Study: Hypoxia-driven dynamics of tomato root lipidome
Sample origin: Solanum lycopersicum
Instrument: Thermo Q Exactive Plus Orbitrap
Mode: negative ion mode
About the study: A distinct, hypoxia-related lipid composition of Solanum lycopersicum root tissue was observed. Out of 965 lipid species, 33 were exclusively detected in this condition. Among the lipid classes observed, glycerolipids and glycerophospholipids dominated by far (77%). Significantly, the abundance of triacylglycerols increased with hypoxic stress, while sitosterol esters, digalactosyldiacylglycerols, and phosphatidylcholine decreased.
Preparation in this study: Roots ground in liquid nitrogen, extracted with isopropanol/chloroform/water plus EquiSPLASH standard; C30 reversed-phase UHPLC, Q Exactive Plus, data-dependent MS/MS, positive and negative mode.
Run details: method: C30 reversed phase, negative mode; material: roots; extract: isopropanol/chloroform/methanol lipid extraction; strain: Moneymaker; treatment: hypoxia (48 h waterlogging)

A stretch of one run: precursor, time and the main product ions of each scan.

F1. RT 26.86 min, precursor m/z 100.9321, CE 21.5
99.9242/34.1;100.9245/44.6;100.9321/100.0;100.9445/37.9

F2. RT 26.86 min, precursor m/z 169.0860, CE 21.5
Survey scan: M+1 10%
71.0486/10.4;125.0957/100.0;162.1223/5.3;169.0859/34.4

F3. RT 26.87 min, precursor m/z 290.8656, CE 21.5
59.9948/3.2;90.9038/3.2;112.9839/3.7;164.8877/11.4;180.0328/3.0;258.8755/100.0;
258.8982/2.0;258.9034/3.8;264.1634/4.2

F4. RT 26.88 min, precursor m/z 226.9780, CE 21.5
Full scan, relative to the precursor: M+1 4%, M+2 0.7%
68.9942/6.6;112.9842/100.0

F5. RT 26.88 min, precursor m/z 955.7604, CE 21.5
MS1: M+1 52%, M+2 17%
69.8585/100.0;80.4084/9.5;97.2639/13.0;98.1715/10.5;138.2806/9.8;192.9608/10.3;
521.2542/10.1

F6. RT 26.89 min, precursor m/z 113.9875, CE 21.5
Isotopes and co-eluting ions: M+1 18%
57.0330/3.1;59.0485/4.0;68.9942/100.0;69.9976/93.2;70.9469/2.2;70.9512/8.3;
97.9298/4.9;113.9876/22.6

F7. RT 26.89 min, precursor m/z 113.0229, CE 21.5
68.9942/100.0

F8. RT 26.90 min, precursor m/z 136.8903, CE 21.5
80.8774/3.0;93.0329/13.4;93.0442/12.2;114.1014/3.2;116.1313/2.7;136.8905/100.0

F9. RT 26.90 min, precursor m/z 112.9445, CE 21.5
68.9942/100.0

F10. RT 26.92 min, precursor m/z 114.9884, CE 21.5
68.9942/100.0;71.0487/8.3;95.0976/6.7;97.9298/12.8;99.9244/68.7

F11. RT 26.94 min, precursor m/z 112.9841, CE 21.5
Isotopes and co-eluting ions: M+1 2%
68.9942/100.0;112.9842/9.9

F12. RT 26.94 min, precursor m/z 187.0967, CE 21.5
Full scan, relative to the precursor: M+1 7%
59.0122/2.7;99.9242/2.7;115.9191/3.3;125.0959/46.5;126.0990/2.8;142.8967/14.7;
143.8978/20.4;158.8921/22.1;159.8929/26.1;187.0968/100.0

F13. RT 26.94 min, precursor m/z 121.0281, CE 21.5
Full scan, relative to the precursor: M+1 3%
57.2237/2.0;70.4284/11.8;70.4328/7.1;73.1105/2.1;121.0281/100.0

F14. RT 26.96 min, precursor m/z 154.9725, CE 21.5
58.9899/11.3;60.9856/30.9;68.9941/20.4;111.0436/4.1;111.0799/2.7;112.9842/100.0

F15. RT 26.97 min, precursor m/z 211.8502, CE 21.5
56.9146/3.1;71.0564/20.1;111.9760/3.4;118.9227/40.2;179.8584/100.0;180.8583/45.1;
211.8484/12.8

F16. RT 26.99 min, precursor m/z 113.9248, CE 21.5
68.9942/100.0;69.9975/88.0;97.9299/3.5;113.9248/27.6

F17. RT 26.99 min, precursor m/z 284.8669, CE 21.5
78.0606/3.7;112.9841/21.8;158.8900/8.1;252.8769/100.0;283.1071/3.6;284.8688/4.9

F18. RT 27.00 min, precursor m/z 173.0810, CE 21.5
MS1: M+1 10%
54.9488/5.2;59.0122/7.5;64.9885/5.0;111.0799/51.1;125.9266/5.0;129.0546/6.6;
129.8778/8.7;166.8022/5.3;173.0809/100.0

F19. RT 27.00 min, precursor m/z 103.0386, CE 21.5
57.0331/100.0;59.0486/21.7;103.0385/29.1

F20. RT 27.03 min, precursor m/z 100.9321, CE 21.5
99.9243/38.0;100.9244/50.9;100.9320/100.0;100.9441/26.6;101.0220/3.5

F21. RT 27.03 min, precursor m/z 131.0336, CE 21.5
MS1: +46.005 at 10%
85.0646/23.8;87.0436/100.0;96.8803/22.5;99.9247/28.7;113.9249/73.3;131.0336/59.1

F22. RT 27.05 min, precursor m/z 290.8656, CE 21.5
50.9729/2.2;70.9091/11.3;112.9843/6.4;127.0985/2.3;164.8878/10.0;218.8179/2.2;
258.8475/2.7;258.8756/100.0;258.9036/2.9;290.8672/4.7

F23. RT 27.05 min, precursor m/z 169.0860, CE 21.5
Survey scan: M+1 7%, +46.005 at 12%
70.8809/9.1;70.8850/26.4;71.0486/7.6;124.9935/5.0;125.0958/100.0;169.0860/38.7

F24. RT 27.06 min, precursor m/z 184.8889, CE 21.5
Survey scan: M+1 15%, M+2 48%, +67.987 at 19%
138.8893/8.4;140.8985/68.1;141.0907/31.2;156.8937/100.0;184.8886/21.0

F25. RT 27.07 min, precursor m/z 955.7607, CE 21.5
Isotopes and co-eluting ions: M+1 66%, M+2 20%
70.9309/100.0;70.9351/57.9;164.0958/22.8;236.9499/28.8;339.3264/33.3;367.3607/37.1;
538.0878/28.8;659.8578/32.8

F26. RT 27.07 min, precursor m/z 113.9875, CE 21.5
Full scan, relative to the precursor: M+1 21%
57.0330/3.9;59.0488/5.0;68.9942/100.0;69.9976/93.5;97.9299/5.3;113.9877/20.4

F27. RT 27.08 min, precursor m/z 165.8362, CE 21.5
70.9409/4.6;81.9102/4.4;149.0084/7.6;165.8363/100.0

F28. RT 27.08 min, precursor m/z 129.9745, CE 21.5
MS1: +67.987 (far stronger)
61.9869/100.0;87.0435/23.0;87.1097/14.2;113.9247/22.9

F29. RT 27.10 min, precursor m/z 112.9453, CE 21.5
59.0487/2.0;68.9942/100.0

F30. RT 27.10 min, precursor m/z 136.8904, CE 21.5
71.0379/8.1;71.0419/6.4;93.0331/12.2;93.0440/7.4;121.0968/3.2;136.8905/100.0

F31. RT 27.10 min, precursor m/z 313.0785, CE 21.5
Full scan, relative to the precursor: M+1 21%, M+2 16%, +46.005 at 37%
51.9858/5.2;70.9519/34.2;75.0072/18.0;91.0206/100.0;117.9237/5.4;142.0142/6.6

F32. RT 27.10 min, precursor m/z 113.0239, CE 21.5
59.0487/2.1;68.9942/100.0

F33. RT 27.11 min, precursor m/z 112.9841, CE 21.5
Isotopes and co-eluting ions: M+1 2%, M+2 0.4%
68.9942/100.0;112.9842/9.7

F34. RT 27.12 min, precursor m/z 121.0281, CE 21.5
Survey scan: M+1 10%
59.6421/2.9;70.2828/17.5;70.2872/9.9;104.0336/3.0;112.3386/3.1;121.0281/100.0

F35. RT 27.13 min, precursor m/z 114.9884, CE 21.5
68.9943/100.0;97.9298/11.0;99.9243/49.0;114.9884/11.3

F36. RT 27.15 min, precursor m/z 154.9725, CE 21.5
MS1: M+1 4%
58.9899/10.7;60.9856/26.5;68.9942/16.5;111.0799/3.3;112.9841/100.0;154.9727/2.3

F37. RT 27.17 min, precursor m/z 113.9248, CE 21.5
59.0486/3.6;68.9942/100.0;69.9976/81.2;97.9301/2.1;113.9249/23.5

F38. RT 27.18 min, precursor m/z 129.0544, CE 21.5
61.9867/32.6;85.0278/100.0;99.0782/29.7;129.0545/57.6

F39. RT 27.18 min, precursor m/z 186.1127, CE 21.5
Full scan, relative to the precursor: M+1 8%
95.1342/8.1;115.9190/17.4;125.0959/95.2;142.8970/38.3;158.8922/53.3;186.1126/100.0

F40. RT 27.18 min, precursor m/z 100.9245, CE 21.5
62.0881/3.4;85.9691/3.6;100.9245/100.0

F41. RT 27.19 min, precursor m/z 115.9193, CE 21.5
99.9242/13.7;115.9193/100.0

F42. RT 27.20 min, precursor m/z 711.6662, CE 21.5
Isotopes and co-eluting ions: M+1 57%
67.8822/1.2;79.0126/1.0;79.0712/2.2;79.0761/5.7;143.8145/1.2;366.3652/1.1;
406.1802/1.1;564.5948/1.1;667.6767/5.0;711.6661/100.0

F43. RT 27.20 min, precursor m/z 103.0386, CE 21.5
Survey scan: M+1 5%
57.0331/100.0;59.0486/26.7;77.8932/10.5;103.0386/28.0

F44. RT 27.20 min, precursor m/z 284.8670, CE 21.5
52.9072/3.0;112.9840/20.7;131.8705/3.0;141.8215/3.2;158.8900/12.5;203.9537/3.3;
252.8771/100.0;252.9039/2.4

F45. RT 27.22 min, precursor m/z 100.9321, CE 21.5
73.8856/1.7;100.9321/100.0

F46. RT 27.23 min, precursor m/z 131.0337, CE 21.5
75.0096/20.2;85.0647/38.6;87.0436/100.0;99.9243/22.4;113.9248/94.3;131.0339/53.5

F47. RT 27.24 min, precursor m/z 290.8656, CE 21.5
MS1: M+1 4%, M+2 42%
70.9090/13.7;112.9842/5.1;164.8880/13.9;222.9113/2.5;226.0872/2.5;258.8755/100.0;
290.8650/3.5

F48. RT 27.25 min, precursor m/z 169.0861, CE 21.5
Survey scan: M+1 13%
71.0486/5.9;125.0596/5.6;125.0958/100.0;169.0861/28.9

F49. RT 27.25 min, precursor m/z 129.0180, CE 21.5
61.9868/21.5;70.8838/100.0;85.0279/22.4;129.0180/32.8

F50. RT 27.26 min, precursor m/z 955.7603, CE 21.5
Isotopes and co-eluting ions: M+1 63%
68.0925/17.7;70.9319/100.0;126.9594/19.3;353.3420/64.0;504.1173/21.0;599.9991/19.0;
613.3019/21.8

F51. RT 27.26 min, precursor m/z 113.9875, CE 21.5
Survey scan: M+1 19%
59.0487/5.0;60.9329/2.4;68.9942/100.0;69.9976/89.0;97.9300/2.8;113.9874/19.3

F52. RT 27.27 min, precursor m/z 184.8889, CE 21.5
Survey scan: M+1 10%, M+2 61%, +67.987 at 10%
52.0025/6.0;140.8987/62.3;141.0907/45.0;156.8938/100.0;184.8889/19.8

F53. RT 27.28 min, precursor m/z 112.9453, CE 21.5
68.9942/100.0

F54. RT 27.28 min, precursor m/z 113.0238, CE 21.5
68.9942/100.0

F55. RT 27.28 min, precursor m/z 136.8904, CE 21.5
62.9925/3.3;69.9660/4.0;93.0331/15.7;93.0442/7.7;136.8906/100.0

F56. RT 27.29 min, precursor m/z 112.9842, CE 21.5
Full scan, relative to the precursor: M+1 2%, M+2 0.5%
68.9942/100.0;112.9842/9.9

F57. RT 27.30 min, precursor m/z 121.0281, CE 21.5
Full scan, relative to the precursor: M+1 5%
53.1858/2.5;54.3667/3.1;58.3477/2.6;60.3178/2.5;69.8621/9.1;69.8664/26.0;
79.0879/2.6;95.4012/2.6;113.4829/2.5;121.0281/100.0

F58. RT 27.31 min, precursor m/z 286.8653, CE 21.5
60.9021/4.3;112.9841/16.6;160.8875/10.9;254.8752/100.0

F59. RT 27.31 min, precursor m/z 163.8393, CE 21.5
64.0690/8.2;163.8394/100.0

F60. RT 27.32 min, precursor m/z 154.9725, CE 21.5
58.9899/9.9;60.9856/23.1;68.9942/15.8;112.9842/100.0;154.9723/2.1

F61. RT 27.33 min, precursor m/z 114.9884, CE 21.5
68.9942/100.0;84.1034/6.6;86.0616/6.5;97.9298/11.5;99.9243/63.1;114.9884/12.4

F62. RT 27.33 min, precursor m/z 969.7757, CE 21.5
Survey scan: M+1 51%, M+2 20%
203.7818/83.8;253.2653/100.0;341.3712/89.7;347.6973/86.5;627.3395/90.3;927.8433/89.2

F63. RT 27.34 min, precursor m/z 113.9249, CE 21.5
59.0487/3.8;68.9942/100.0;69.9976/81.7;70.0121/23.4;97.9299/2.7;111.0116/2.4;
113.9249/24.4

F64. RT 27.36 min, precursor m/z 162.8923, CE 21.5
118.9913/8.7;162.8926/100.0

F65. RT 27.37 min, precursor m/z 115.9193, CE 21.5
99.9243/12.4;115.9193/100.0

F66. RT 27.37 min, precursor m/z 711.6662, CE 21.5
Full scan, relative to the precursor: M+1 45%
79.0764/5.5;401.0843/1.7;667.6759/4.3;711.6664/100.0

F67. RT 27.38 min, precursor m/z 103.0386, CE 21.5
57.0331/100.0;59.0486/16.4;93.9518/6.6;103.0385/33.8

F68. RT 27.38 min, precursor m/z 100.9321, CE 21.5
58.0390/2.7;100.9322/100.0

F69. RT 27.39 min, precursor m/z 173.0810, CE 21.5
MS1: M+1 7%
59.0124/10.2;65.9094/4.7;71.0123/5.1;111.0801/55.9;123.9338/5.5;129.8778/5.6;
173.0809/100.0

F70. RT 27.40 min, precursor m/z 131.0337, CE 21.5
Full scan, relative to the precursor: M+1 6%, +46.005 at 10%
58.9874/30.2;85.0642/48.9;87.0436/100.0;99.9244/31.9;108.0902/30.0;113.9248/61.6;
131.0340/77.9

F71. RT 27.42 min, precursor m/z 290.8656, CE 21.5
69.8781/14.5;112.9846/3.7;160.8472/2.1;164.8883/7.1;258.8755/100.0;290.8671/3.2

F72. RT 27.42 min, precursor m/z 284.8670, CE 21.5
59.9951/3.7;112.9842/20.3;158.8886/8.8;192.8159/3.9;252.8769/100.0

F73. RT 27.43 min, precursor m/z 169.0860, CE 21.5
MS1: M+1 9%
65.0271/5.1;71.0488/7.4;125.0588/6.3;125.0957/100.0;169.0862/35.0

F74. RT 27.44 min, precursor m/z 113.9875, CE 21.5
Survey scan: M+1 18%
57.0330/3.7;59.0486/3.8;68.9942/100.0;69.9976/90.6;96.9379/2.0;97.9300/5.3;
113.9876/22.2

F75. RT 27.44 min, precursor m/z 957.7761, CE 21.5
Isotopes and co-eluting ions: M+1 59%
85.0825/72.3;137.0496/72.5;299.0223/75.7;360.9201/80.0;505.3969/84.2;543.3331/83.3;
543.8358/78.0;795.9595/100.0

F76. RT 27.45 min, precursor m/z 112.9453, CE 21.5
68.9942/100.0

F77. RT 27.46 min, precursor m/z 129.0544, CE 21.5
61.9865/49.5;85.0280/100.0;117.0203/51.9

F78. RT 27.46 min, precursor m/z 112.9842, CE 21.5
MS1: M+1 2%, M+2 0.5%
68.9942/100.0;112.9842/10.3

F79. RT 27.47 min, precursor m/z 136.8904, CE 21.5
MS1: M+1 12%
58.0060/2.9;67.9084/2.5;70.9478/5.2;70.9520/10.6;93.0330/10.6;93.0443/6.4;
136.8905/100.0

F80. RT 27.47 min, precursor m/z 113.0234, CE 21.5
68.9942/100.0

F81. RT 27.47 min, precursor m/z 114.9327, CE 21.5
61.0719/6.9;68.9942/80.4;97.9300/7.1;99.9243/36.4;114.9326/100.0

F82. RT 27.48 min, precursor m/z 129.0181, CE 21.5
61.9866/40.0;85.0281/100.0;101.0230/43.7;129.0187/48.1

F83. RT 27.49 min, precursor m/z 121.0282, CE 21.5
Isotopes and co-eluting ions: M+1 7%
63.3281/2.3;65.4253/2.1;70.5447/5.0;70.5488/14.5;103.1731/2.7;104.6026/2.4;
121.0282/100.0

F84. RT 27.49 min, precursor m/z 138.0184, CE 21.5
61.9980/3.7;108.0201/6.7;138.0183/100.0

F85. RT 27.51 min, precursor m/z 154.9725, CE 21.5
58.9899/11.8;60.9856/25.0;68.9942/16.3;111.0435/2.1;112.9841/100.0;154.9723/2.6

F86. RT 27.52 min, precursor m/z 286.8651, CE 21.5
77.8831/4.1;112.9840/17.7;160.8875/11.7;188.0366/6.0;198.9230/5.1;202.9998/5.5;
254.8752/100.0

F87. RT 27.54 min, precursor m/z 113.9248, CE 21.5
57.0330/2.7;59.0486/4.8;68.9942/100.0;69.9976/87.5;113.9250/27.3

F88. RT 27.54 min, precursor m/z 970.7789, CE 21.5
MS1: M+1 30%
70.6759/98.8;70.6802/100.0;82.5674/26.3;84.9763/26.7;90.4507/25.7;107.8202/27.0;
163.4236/29.3;812.4169/35.3

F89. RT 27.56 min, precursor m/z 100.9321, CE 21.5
99.9244/29.2;100.9245/37.0;100.9321/100.0;100.9445/31.9;101.0235/3.3

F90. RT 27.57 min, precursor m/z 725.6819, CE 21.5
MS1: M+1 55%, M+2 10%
108.1105/1.0;234.1643/1.2;527.3005/1.2;681.6938/2.8;725.6814/100.0

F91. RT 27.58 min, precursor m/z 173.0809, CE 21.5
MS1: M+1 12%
59.0124/10.8;95.0947/4.9;99.1224/5.4;111.0800/62.9;112.9841/5.8;129.8778/17.0;
173.0810/100.0

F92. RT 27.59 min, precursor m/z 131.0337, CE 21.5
74.9167/23.7;85.0640/29.3;87.0435/100.0;99.9240/27.1;113.9247/68.0;131.0337/51.5

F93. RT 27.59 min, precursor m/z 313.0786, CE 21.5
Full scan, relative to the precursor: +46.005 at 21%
54.9863/4.7;75.0072/9.1;78.9692/4.9;91.0205/100.0;92.9995/5.0

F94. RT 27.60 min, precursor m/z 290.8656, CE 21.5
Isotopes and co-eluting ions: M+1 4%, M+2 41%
70.9075/4.7;70.9118/7.4;112.9843/4.7;141.1271/2.1;164.8877/11.8;258.8472/2.5;
258.8755/100.0;258.9039/2.2;290.8643/3.2

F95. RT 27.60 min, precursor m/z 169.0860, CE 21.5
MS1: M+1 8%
69.8785/12.0;71.0486/12.0;83.0490/5.2;84.9492/4.9;125.0595/7.9;125.0959/100.0;
126.0987/6.5;169.0860/33.6

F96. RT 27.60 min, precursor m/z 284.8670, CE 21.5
52.9752/2.8;110.8516/3.1;112.9841/31.3;158.8897/8.9;213.1543/3.1;252.8768/100.0;
284.8669/4.7

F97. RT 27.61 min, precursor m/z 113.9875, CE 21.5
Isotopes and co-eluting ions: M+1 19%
57.0331/4.7;59.0486/4.8;68.9942/100.0;69.9976/80.8;97.9300/2.9;113.9876/20.4

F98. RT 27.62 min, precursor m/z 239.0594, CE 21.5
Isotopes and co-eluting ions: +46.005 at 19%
78.9965/7.3;83.0261/7.0;102.9556/7.4;163.8865/13.0;164.8944/10.5;195.1383/64.0;
205.2017/7.3;206.9417/22.4;223.0277/100.0;239.0623/10.6

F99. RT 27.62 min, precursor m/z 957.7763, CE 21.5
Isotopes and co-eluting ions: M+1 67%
69.0610/85.4;138.1576/84.3;276.3415/96.3;295.7443/91.3;583.5364/100.0

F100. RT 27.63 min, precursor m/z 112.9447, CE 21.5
68.9942/100.0
